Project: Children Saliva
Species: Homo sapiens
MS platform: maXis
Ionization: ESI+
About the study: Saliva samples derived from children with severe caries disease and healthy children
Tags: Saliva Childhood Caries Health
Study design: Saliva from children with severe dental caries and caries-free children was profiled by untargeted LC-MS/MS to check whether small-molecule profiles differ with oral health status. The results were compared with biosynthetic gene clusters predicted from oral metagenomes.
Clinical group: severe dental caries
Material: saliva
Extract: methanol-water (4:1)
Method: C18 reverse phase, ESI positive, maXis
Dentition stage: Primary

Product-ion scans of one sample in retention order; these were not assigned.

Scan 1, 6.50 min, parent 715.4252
341.188 : 6;
366.217 : 6;
369.206 : 100;
370.214 : 25;
371.163 : 17;
371.208 : 15;
371.247 : 5;
379.787 : 5;
383.222 : 10;
712.939 : 6

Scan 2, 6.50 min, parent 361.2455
105.003 : 87;
123.045 : 32;
158.024 : 48;
169.201 : 36;
273.145 : 100;
291.197 : 45;
343.236 : 30;
344.225 : 26;
344.247 : 34;
361.246 : 53

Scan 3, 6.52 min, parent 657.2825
212.019 : 5;
240.048 : 2;
268.044 : 12;
270.062 : 2;
286.054 : 42;
287.058 : 4;
454.242 : 100;
455.245 : 26;
456.241 : 5

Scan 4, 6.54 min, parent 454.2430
89.063 : 10;
168.024 : 10;
184.076 : 12;
187.020 : 14;
213.015 : 12;
268.041 : 30;
286.052 : 68;
286.111 : 11;
430.200 : 9;
454.241 : 100

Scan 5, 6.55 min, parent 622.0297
131.072 : 6;
226.913 : 6;
233.968 : 5;
321.244 : 14;
331.952 : 5;
393.965 : 10;
409.111 : 5;
540.024 : 10;
619.440 : 16;
622.028 : 100

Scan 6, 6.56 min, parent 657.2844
212.017 : 5;
268.041 : 13;
270.058 : 2;
286.053 : 42;
287.059 : 5;
454.241 : 100;
455.244 : 19;
456.248 : 11;
641.491 : 3;
655.259 : 2

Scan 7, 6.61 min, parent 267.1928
110.100 : 6;
185.215 : 5;
209.091 : 5;
209.185 : 9;
222.978 : 7;
249.257 : 8;
267.194 : 100

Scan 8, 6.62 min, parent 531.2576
99.046 : 9;
144.024 : 8;
199.092 : 8;
247.123 : 8;
411.293 : 8;
451.289 : 10;
451.311 : 8;
451.361 : 15;
452.387 : 10;
531.259 : 100

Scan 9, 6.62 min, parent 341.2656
96.084 : 7;
147.112 : 6;
179.108 : 4;
214.134 : 4;
263.190 : 4;
288.897 : 4;
296.907 : 5;
321.113 : 5;
339.259 : 4;
341.267 : 100

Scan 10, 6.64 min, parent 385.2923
109.100 : 6;
140.029 : 5;
197.106 : 5;
344.234 : 5;
361.235 : 10;
362.228 : 4;
377.741 : 5;
383.274 : 5;
383.332 : 5;
385.291 : 100

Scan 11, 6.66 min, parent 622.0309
321.234 : 11;
322.242 : 13;
413.976 : 11;
455.999 : 13;
499.369 : 23;
540.006 : 10;
619.308 : 50;
619.426 : 10;
620.311 : 24;
622.028 : 100

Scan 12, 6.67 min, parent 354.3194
95.085 : 30;
97.047 : 35;
113.079 : 42;
133.044 : 25;
158.964 : 27;
313.286 : 54;
331.310 : 58;
338.296 : 25;
349.328 : 29;
354.322 : 100

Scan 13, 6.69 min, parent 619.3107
266.995 : 1;
299.267 : 1;
321.234 : 2;
329.954 : 1;
427.306 : 1;
499.361 : 7;
500.362 : 3;
501.359 : 2;
539.406 : 1;
619.310 : 100

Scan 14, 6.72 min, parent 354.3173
109.109 : 25;
131.088 : 27;
147.087 : 18;
175.106 : 19;
278.282 : 16;
293.107 : 16;
293.250 : 18;
313.293 : 17;
331.302 : 76;
354.320 : 100

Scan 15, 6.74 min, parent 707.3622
129.035 : 3;
388.312 : 3;
444.856 : 3;
475.044 : 3;
587.417 : 10;
588.412 : 6;
606.437 : 8;
627.464 : 4;
628.537 : 4;
707.364 : 100

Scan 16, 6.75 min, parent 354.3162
111.122 : 25;
175.125 : 29;
279.208 : 35;
294.875 : 29;
316.777 : 25;
330.973 : 28;
331.264 : 27;
331.305 : 100;
332.303 : 62;
354.318 : 88

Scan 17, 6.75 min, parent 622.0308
162.933 : 4;
204.974 : 5;
309.198 : 5;
343.190 : 47;
344.196 : 10;
345.200 : 4;
393.971 : 5;
539.402 : 4;
540.014 : 7;
622.028 : 100

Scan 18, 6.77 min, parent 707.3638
179.105 : 4;
309.121 : 5;
343.191 : 11;
382.253 : 4;
408.998 : 3;
587.411 : 15;
627.466 : 5;
627.503 : 3;
628.469 : 5;
707.363 : 100

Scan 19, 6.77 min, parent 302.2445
109.101 : 42;
117.001 : 40;
135.015 : 100;
171.115 : 37;
190.880 : 31;
241.146 : 43;
261.182 : 55;
280.865 : 40;
284.172 : 32;
300.253 : 40

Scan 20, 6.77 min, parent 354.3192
99.064 : 17;
102.039 : 21;
220.919 : 15;
252.099 : 25;
285.266 : 17;
296.298 : 20;
313.295 : 43;
331.300 : 64;
349.309 : 17;
354.322 : 100

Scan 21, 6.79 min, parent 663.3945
118.000 : 5;
221.182 : 5;
226.996 : 6;
295.051 : 6;
307.249 : 5;
341.170 : 6;
343.190 : 100;
344.196 : 23;
345.189 : 13;
369.184 : 5

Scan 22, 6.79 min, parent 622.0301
129.058 : 6;
228.915 : 7;
321.239 : 7;
343.192 : 27;
345.184 : 8;
432.221 : 6;
457.966 : 6;
540.008 : 7;
619.444 : 8;
622.027 : 100

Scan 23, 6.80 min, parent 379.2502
99.113 : 10;
103.020 : 32;
104.027 : 12;
175.043 : 100;
176.048 : 15;
177.043 : 13;
193.053 : 45;
194.053 : 17;
361.241 : 41;
377.326 : 12

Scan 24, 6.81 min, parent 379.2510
99.114 : 16;
103.024 : 23;
120.995 : 16;
164.068 : 14;
175.043 : 100;
193.052 : 24;
194.052 : 17;
293.176 : 14;
295.187 : 15;
377.234 : 24

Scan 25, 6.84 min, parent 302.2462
85.101 : 7;
115.044 : 10;
172.962 : 8;
251.238 : 9;
256.215 : 10;
261.171 : 7;
271.134 : 12;
278.881 : 5;
289.138 : 8;
302.245 : 100

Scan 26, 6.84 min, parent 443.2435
89.110 : 5;
207.045 : 7;
328.156 : 6;
353.276 : 5;
385.201 : 27;
386.201 : 8;
397.259 : 6;
419.054 : 5;
420.411 : 5;
443.245 : 100

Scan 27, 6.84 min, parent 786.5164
385.195 : 11;
399.220 : 31;
409.330 : 9;
413.269 : 23;
425.085 : 8;
443.191 : 11;
507.271 : 100;
508.272 : 32;
550.094 : 8;
783.389 : 9

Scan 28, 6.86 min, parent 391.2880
85.101 : 32;
111.118 : 41;
115.057 : 29;
119.016 : 37;
120.996 : 100;
191.044 : 42;
209.047 : 38;
373.274 : 87;
377.235 : 46;
391.287 : 60

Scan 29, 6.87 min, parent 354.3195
95.083 : 17;
115.056 : 15;
210.181 : 17;
233.149 : 21;
263.192 : 15;
295.289 : 20;
303.263 : 20;
331.299 : 54;
344.089 : 15;
354.316 : 100

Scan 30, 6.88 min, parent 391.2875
113.131 : 30;
115.093 : 27;
120.999 : 100;
123.003 : 25;
177.090 : 29;
283.153 : 27;
291.201 : 31;
307.201 : 24;
370.147 : 27;
373.289 : 32
